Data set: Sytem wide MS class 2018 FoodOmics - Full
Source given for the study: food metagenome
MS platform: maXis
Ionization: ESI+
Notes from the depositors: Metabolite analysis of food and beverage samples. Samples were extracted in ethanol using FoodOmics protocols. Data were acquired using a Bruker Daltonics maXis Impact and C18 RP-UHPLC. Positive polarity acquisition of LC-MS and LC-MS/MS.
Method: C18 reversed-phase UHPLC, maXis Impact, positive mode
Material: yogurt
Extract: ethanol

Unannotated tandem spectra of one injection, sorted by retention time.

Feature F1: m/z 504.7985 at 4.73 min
136.0786 → 100
183.1515 → 60
339.2082 → 58
211.1463 → 35
249.1628 → 29
502.2711 → 21
264.1371 → 18
340.2110 → 15
132.1049 → 11
292.1329 → 11

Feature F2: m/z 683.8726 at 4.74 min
120.0827 → 100
371.1946 → 80
86.0993 → 74
406.7155 → 59
613.3203 → 57
231.1741 → 43
403.1827 → 43
371.6965 → 37
295.1679 → 34
407.2137 → 29

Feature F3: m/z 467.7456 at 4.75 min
120.0833 → 100
183.1522 → 73
171.0793 → 65
339.2078 → 55
219.0828 → 49
211.1471 → 33
410.2456 → 22
132.1043 → 14
247.0781 → 13
344.1328 → 12

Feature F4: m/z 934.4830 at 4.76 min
339.2079 → 100
656.3159 → 73
688.4120 → 69
410.2454 → 51
344.1317 → 39
934.4822 → 37
478.2733 → 35
585.2784 → 31
689.4152 → 30
803.3855 → 30

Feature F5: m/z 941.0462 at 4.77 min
941.0463 → 100
914.0297 → 81
913.5285 → 75
932.0396 → 69
931.5393 → 66
384.1466 → 65
366.1365 → 62
441.3147 → 58
336.1248 → 53
348.1246 → 50

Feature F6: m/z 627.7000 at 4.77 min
231.1742 → 100
384.1460 → 74
169.1366 → 74
338.1406 → 67
86.0996 → 67
308.1299 → 63
336.1244 → 54
366.1355 → 51
331.0993 → 50
348.1251 → 46

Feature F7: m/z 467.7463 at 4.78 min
120.0834 → 100
183.1523 → 70
171.0803 → 58
339.2096 → 44
219.0830 → 39
211.1481 → 29
86.0997 → 19
410.2441 → 17
153.0693 → 15
132.1042 → 13

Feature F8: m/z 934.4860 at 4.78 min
339.2073 → 100
913.5268 → 86
384.1478 → 76
366.1358 → 75
931.5392 → 68
441.3148 → 66
410.2471 → 62
348.1259 → 61
688.4144 → 61
308.1296 → 59

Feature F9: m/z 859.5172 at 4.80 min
859.5181 → 100
258.1130 → 69
169.1368 → 59
230.1178 → 59
851.0135 → 47
730.9648 → 47
731.4670 → 45
197.1326 → 45
850.5117 → 41
441.3146 → 35

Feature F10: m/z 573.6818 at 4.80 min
169.1369 → 100
230.1178 → 72
212.1068 → 55
197.1319 → 48
258.1130 → 45
86.0996 → 42
240.1024 → 36
195.0796 → 33
231.1742 → 30
213.0912 → 27

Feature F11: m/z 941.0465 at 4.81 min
384.1479 → 100
941.0472 → 98
366.1355 → 92
441.3137 → 90
914.0292 → 88
913.5290 → 88
348.1243 → 79
336.1241 → 76
932.0424 → 73
231.1740 → 73

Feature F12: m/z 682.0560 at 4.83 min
231.1748 → 100
529.2021 → 81
86.1001 → 77
370.1469 → 72
499.1877 → 69
400.1578 → 55
280.1239 → 49
183.1535 → 48
276.1009 → 44
372.1620 → 43

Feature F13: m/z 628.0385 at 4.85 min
136.0788 → 100
292.1346 → 61
181.1013 → 51
421.1802 → 31
231.1745 → 30
169.1368 → 27
86.0999 → 23
197.1328 → 20
275.1091 → 18
183.1531 → 14

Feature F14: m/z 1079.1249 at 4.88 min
642.2897 → 100
1052.1075 → 93
1051.6069 → 83
1052.6095 → 77
385.1829 → 71
612.2777 → 69
357.1882 → 66
441.3155 → 63
513.2443 → 61
367.1718 → 55

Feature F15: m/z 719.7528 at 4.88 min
231.1756 → 100
357.1884 → 89
642.2896 → 64
385.1836 → 61
327.1761 → 60
355.1720 → 60
86.0996 → 60
367.1718 → 56
612.2791 → 53
230.1434 → 53

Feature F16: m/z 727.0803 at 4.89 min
709.0693 → 100
699.0632 → 96
357.1890 → 85
327.1771 → 84
709.4052 → 76
231.1760 → 73
230.1437 → 68
385.1836 → 58
699.4028 → 58
367.1722 → 54

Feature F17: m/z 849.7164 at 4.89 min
341.1889 → 100
244.1334 → 45
365.2001 → 37
478.2857 → 21
342.1923 → 15
120.0839 → 11
395.2345 → 10
110.0740 → 9
296.1651 → 9
147.0792 → 8

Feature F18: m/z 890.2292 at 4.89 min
341.1886 → 100
244.1341 → 47
342.1906 → 27
583.3355 → 24
475.2321 → 22
725.4266 → 19
227.1063 → 17
245.1334 → 14
326.1784 → 14
120.0841 → 13

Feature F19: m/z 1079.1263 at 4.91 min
642.2903 → 100
1052.1096 → 94
441.3168 → 88
385.1844 → 84
357.1890 → 79
612.2771 → 78
367.1722 → 76
1051.6082 → 75
513.2444 → 67
1052.6111 → 63

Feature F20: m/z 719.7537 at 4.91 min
357.1890 → 100
231.1756 → 88
385.1830 → 70
367.1742 → 69
327.1759 → 66
642.2920 → 64
86.0993 → 63
355.1723 → 55
183.1532 → 49
711.4062 → 49

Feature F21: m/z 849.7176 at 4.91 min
341.1889 → 100
244.1342 → 56
365.1995 → 41
342.1915 → 26
478.2874 → 24
110.0745 → 16
120.0829 → 15
395.2376 → 12
251.1552 → 12
147.0799 → 12

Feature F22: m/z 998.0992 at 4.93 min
998.0989 → 100
405.2218 → 69
534.2672 → 65
258.1140 → 48
249.1653 → 36
441.3171 → 33
277.1605 → 25
136.0791 → 23
421.1815 → 19
843.4784 → 19

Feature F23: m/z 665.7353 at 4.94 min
136.0795 → 100
249.1649 → 96
405.2220 → 71
258.1142 → 65
231.1751 → 61
86.0997 → 55
534.2679 → 45
169.1375 → 41
277.1603 → 41
292.1355 → 40

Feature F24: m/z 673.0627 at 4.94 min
136.0789 → 100
249.1664 → 62
86.1004 → 28
169.1379 → 20
231.1751 → 18
277.1595 → 17
230.1171 → 16
258.1135 → 14
292.1350 → 13
181.1016 → 13

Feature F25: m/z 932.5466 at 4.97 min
341.1898 → 100
932.5437 → 59
342.1907 → 40
244.1341 → 37
120.0841 → 34
541.2885 → 32
470.2515 → 30
339.2114 → 28
136.0790 → 26
688.3619 → 26

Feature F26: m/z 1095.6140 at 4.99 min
1095.6124 → 100
801.4485 → 46
541.2924 → 40
688.3617 → 37
914.5374 → 35
470.2524 → 28
339.2102 → 27
410.2499 → 22
802.4533 → 21
915.5408 → 19

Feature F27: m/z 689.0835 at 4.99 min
156.1417 → 100
604.3080 → 34
319.2080 → 28
475.2644 → 19
231.1773 → 17
347.2019 → 14
86.0995 → 11
605.3048 → 11
157.1457 → 10
348.2063 → 8

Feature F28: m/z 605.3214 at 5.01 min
120.0848 → 100
339.2120 → 72
410.2495 → 40
245.1926 → 36
86.0997 → 33
183.1535 → 31
355.1031 → 30
327.1098 → 26
325.0917 → 23
345.1209 → 22

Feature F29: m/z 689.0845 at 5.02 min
156.1419 → 100
604.3093 → 32
319.2083 → 20
475.2659 → 20
347.2061 → 17
136.0788 → 15
231.1762 → 14
120.0838 → 13
86.0990 → 12
157.1471 → 6

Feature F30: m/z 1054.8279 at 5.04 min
136.0797 → 100
292.1382 → 76
647.3557 → 66
428.2247 → 65
421.1840 → 52
441.3185 → 49
227.1805 → 47
405.2244 → 44
928.5277 → 42
183.1541 → 37

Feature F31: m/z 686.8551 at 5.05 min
120.0843 → 100
339.2112 → 77
410.2510 → 68
295.1731 → 54
86.0997 → 37
355.1051 → 33
182.0870 → 32
557.3248 → 26
136.0782 → 23
183.1549 → 22

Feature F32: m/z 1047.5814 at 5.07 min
339.2115 → 100
656.3231 → 84
803.3967 → 67
1047.5819 → 56
916.4813 → 53
410.2502 → 47
801.5061 → 43
344.1353 → 35
804.3945 → 33
583.3375 → 30

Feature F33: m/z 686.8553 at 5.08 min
120.0846 → 100
339.2089 → 82
410.2500 → 50
295.1717 → 38
182.0873 → 35
355.1029 → 24
86.0990 → 24
557.3198 → 21
337.0950 → 20
136.0785 → 19

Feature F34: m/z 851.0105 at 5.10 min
437.2143 → 100
169.1381 → 60
409.2188 → 55
338.1432 → 55
231.1763 → 50
550.3003 → 37
441.3181 → 36
211.1495 → 33
183.1547 → 26
438.2173 → 23

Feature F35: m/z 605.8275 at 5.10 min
339.2114 → 100
182.0865 → 76
410.2504 → 70
219.0850 → 66
136.0792 → 66
165.0591 → 59
183.1539 → 56
171.0807 → 55
86.0999 → 36
120.0843 → 34

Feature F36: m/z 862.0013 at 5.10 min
862.0024 → 100
437.2141 → 12
409.2195 → 9
231.1771 → 8
338.1425 → 7
169.1381 → 7
441.3205 → 6
812.4658 → 5
550.3000 → 5
211.1498 → 4

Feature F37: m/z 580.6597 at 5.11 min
169.1385 → 100
424.2220 → 55
86.1004 → 55
70.0698 → 40
358.2015 → 35
195.0828 → 30
500.3019 → 28
197.1349 → 26
505.2591 → 25
478.2434 → 25

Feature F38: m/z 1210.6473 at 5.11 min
916.4850 → 100
339.2121 → 93
1029.5701 → 82
656.3224 → 82
803.3969 → 66
1210.6467 → 63
917.4837 → 53
1030.5781 → 47
410.2504 → 43
344.1337 → 41

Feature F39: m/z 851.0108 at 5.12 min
437.2141 → 100
169.1381 → 73
409.2181 → 66
338.1429 → 59
231.1763 → 49
441.3189 → 36
550.3010 → 35
211.1499 → 32
183.1536 → 30
438.2174 → 25

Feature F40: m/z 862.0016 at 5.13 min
862.0018 → 100
437.2140 → 12
169.1378 → 10
409.2193 → 9
211.1479 → 8
231.1761 → 7
183.1546 → 7
338.1448 → 6
136.0795 → 6
812.4694 → 5

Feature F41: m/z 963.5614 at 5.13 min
136.0797 → 100
169.1374 → 66
120.0851 → 64
231.1765 → 60
197.1335 → 50
292.1367 → 48
258.1151 → 43
183.1545 → 43
441.3171 → 43
615.8900 → 37

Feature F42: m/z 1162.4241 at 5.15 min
1151.7172 → 100
730.9691 → 100
731.4724 → 87
169.1385 → 86
441.3174 → 83
136.0793 → 76
197.1340 → 75
321.1881 → 73
231.1754 → 72
311.2046 → 66

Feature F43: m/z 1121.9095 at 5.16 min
730.9716 → 100
197.1339 → 99
169.1383 → 93
310.2195 → 88
441.3170 → 85
731.4714 → 81
583.3363 → 78
475.2339 → 75
136.0791 → 73
120.0853 → 65

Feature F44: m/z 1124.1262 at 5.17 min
730.9700 → 100
169.1385 → 97
441.3189 → 95
731.4708 → 91
197.1341 → 90
310.2209 → 80
136.0791 → 75
1008.5662 → 74
1008.9029 → 71
213.1652 → 71

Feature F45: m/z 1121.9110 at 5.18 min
197.1335 → 100
169.1382 → 93
310.2200 → 87
730.9702 → 73
731.4711 → 70
136.0800 → 67
441.3177 → 66
213.1653 → 61
583.3395 → 61
231.1759 → 59

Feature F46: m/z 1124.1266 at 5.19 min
169.1380 → 100
136.0801 → 85
197.1335 → 83
731.4693 → 82
730.9686 → 80
310.2204 → 71
441.3174 → 69
120.0847 → 64
213.1651 → 58
292.1359 → 57

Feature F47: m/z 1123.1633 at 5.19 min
197.1335 → 100
169.1386 → 88
136.0793 → 80
730.9728 → 69
120.0844 → 67
310.2219 → 60
441.3185 → 54
731.4713 → 52
185.1708 → 52
231.1762 → 47

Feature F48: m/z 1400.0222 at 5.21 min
583.3376 → 100
638.3641 → 57
296.2053 → 48
326.1781 → 45
1032.6354 → 36
1300.6942 → 35
227.1087 → 35
340.1711 → 33
395.2752 → 31
718.3594 → 30

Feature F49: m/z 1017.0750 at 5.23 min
120.0841 → 100
583.3387 → 88
169.1379 → 69
475.2332 → 59
227.1087 → 56
197.1319 → 55
395.2392 → 50
136.0794 → 50
300.1980 → 50
392.2023 → 48

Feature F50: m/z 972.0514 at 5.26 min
120.0849 → 100
136.0799 → 100
169.1386 → 66
231.1766 → 61
251.1471 → 50
269.1565 → 50
183.1544 → 48
279.1418 → 45
197.1353 → 44
297.1537 → 43

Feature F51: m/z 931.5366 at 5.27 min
649.3382 → 100
231.1765 → 98
136.0795 → 79
143.1221 → 74
233.1348 → 71
649.8380 → 65
169.1381 → 62
613.8180 → 61
722.8752 → 60
779.4177 → 54

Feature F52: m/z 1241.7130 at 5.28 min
441.3172 → 100
649.3391 → 92
1151.7175 → 92
864.4717 → 84
1131.6018 → 81
807.9277 → 79
864.9736 → 76
734.3914 → 75
730.9701 → 72
1131.1012 → 67

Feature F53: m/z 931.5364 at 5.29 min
136.0795 → 100
231.1759 → 99
649.3366 → 94
169.1378 → 79
120.0841 → 79
143.1221 → 72
722.8736 → 66
649.8411 → 64
233.1337 → 64
197.1335 → 63

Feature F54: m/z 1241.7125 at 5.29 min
441.3156 → 100
730.9715 → 96
1151.7227 → 95
864.4707 → 94
649.3380 → 85
1131.1017 → 84
807.9285 → 74
731.4719 → 73
921.5167 → 69
921.0128 → 68

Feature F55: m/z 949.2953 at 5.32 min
187.1494 → 100
120.0843 → 99
136.0795 → 79
169.1387 → 61
231.1779 → 47
226.1239 → 41
213.1638 → 39
215.1442 → 39
86.0999 → 37
197.1321 → 37

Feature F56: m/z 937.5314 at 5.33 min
120.0846 → 100
136.0796 → 65
226.1251 → 51
183.1534 → 45
197.1333 → 43
169.1372 → 43
217.1380 → 39
245.1346 → 36
86.0996 → 34
70.0686 → 31

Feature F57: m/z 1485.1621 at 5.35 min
475.2310 → 100
1057.5632 → 90
583.3358 → 67
326.1766 → 43
730.9732 → 42
1058.5696 → 41
891.4786 → 39
1032.6295 → 37
1151.7212 → 35
197.1345 → 31

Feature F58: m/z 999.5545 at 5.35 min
120.0847 → 100
136.0791 → 78
169.1380 → 49
395.2372 → 49
278.1582 → 42
326.1780 → 40
217.1393 → 39
197.1322 → 39
183.1536 → 39
211.1505 → 39

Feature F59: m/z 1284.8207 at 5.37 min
217.1370 → 100
245.1342 → 84
233.0997 → 82
730.9657 → 70
1151.7178 → 68
231.1745 → 65
731.4700 → 54
261.0963 → 52
441.3177 → 52
169.1376 → 50

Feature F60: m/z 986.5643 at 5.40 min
136.0788 → 100
120.0839 → 81
169.1366 → 49
231.1761 → 40
197.1342 → 39
86.0992 → 39
292.1337 → 34
441.3140 → 34
742.3864 → 34
258.1119 → 32

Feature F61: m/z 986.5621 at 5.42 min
120.0835 → 100
136.0787 → 87
169.1369 → 58
231.1753 → 47
197.1307 → 42
395.2333 → 41
742.8879 → 40
292.1354 → 36
742.3824 → 36
226.1245 → 35

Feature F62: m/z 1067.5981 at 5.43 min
120.0838 → 100
136.0790 → 65
197.1321 → 52
231.1747 → 47
245.1326 → 41
217.1381 → 40
169.1362 → 40
395.2350 → 37
183.1534 → 35
226.1224 → 31

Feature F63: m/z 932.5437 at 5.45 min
136.0785 → 100
231.1744 → 69
914.5294 → 57
169.1365 → 54
197.1329 → 47
667.8550 → 43
801.4457 → 38
668.3563 → 37
211.1483 → 36
292.1351 → 35

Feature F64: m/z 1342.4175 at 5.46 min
475.2293 → 100
583.3348 → 72
1057.5549 → 46
227.1065 → 37
326.1783 → 33
1032.6279 → 31
1058.5558 → 30
476.2316 → 25
638.3599 → 23
584.3365 → 22

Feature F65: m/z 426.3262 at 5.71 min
355.2664 → 100
356.2670 → 27
373.2779 → 13
213.1674 → 7
227.1853 → 7
199.1490 → 7
259.1696 → 6
337.2537 → 6
247.1712 → 6
193.1252 → 5

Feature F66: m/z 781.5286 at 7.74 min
781.5314 → 100

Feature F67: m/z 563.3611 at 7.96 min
563.3605 → 100
310.3125 → 11
282.2813 → 5
166.0902 → 4

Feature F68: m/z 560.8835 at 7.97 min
282.2785 → 100
310.3075 → 93

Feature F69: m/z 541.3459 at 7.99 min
541.3467 → 100
538.8410 → 5

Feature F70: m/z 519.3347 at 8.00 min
519.3332 → 100
516.3188 → 5
133.0904 → 5

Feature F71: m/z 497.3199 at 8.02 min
497.3188 → 100
133.0878 → 6

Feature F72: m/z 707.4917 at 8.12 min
707.4923 → 100
184.0768 → 4

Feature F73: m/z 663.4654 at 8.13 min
663.4652 → 100
64.8484 → 2

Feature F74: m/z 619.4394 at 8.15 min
619.4385 → 100
540.0074 → 52
477.9888 → 23
558.0156 → 20
455.9853 → 11
393.9694 → 11
475.9948 → 10
413.9768 → 8
351.9592 → 6
415.9745 → 6

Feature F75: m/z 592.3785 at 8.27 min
592.3791 → 100
184.0745 → 32
589.5524 → 4

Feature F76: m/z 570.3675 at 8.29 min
570.3674 → 100
133.0900 → 4

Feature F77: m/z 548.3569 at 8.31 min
548.3533 → 100
548.8553 → 98

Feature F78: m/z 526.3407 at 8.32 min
526.3400 → 100
177.1140 → 3

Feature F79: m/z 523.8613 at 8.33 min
133.0877 → 100

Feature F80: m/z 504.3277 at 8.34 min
504.3260 → 100

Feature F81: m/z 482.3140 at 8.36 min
482.3134 → 100
365.1067 → 5

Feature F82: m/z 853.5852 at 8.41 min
853.5859 → 100

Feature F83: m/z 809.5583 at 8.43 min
809.5592 → 100

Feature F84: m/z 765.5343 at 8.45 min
765.5336 → 100

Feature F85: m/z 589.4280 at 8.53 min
589.4284 → 100
587.5462 → 15

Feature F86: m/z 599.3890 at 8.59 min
599.3868 → 100
365.1073 → 3

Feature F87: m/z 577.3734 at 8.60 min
577.3752 → 100
133.0847 → 3

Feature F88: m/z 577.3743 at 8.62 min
577.3723 → 100

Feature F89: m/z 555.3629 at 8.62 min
555.3620 → 100
553.2503 → 3

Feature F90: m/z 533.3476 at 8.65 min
533.3473 → 100
533.2899 → 2

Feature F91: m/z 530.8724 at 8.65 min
135.0032 → 100

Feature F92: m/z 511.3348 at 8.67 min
511.3331 → 100

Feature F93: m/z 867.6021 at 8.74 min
867.6020 → 100
659.2835 → 12

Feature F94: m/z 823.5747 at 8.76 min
823.5753 → 100
659.2841 → 4
365.1079 → 2

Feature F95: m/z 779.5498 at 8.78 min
779.5493 → 100

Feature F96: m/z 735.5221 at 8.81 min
735.5225 → 100
184.0744 → 3

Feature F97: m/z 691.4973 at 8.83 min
691.4955 → 100

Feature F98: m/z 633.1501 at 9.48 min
633.1503 → 100
357.0670 → 5
356.0713 → 3
355.0732 → 3
299.0613 → 2
287.0064 → 2
225.0584 → 1
286.0123 → 1
358.0664 → 1

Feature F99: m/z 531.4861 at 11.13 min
531.4855 → 100
365.1069 → 22

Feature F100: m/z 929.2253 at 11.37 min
929.2269 → 100
295.9005 → 8
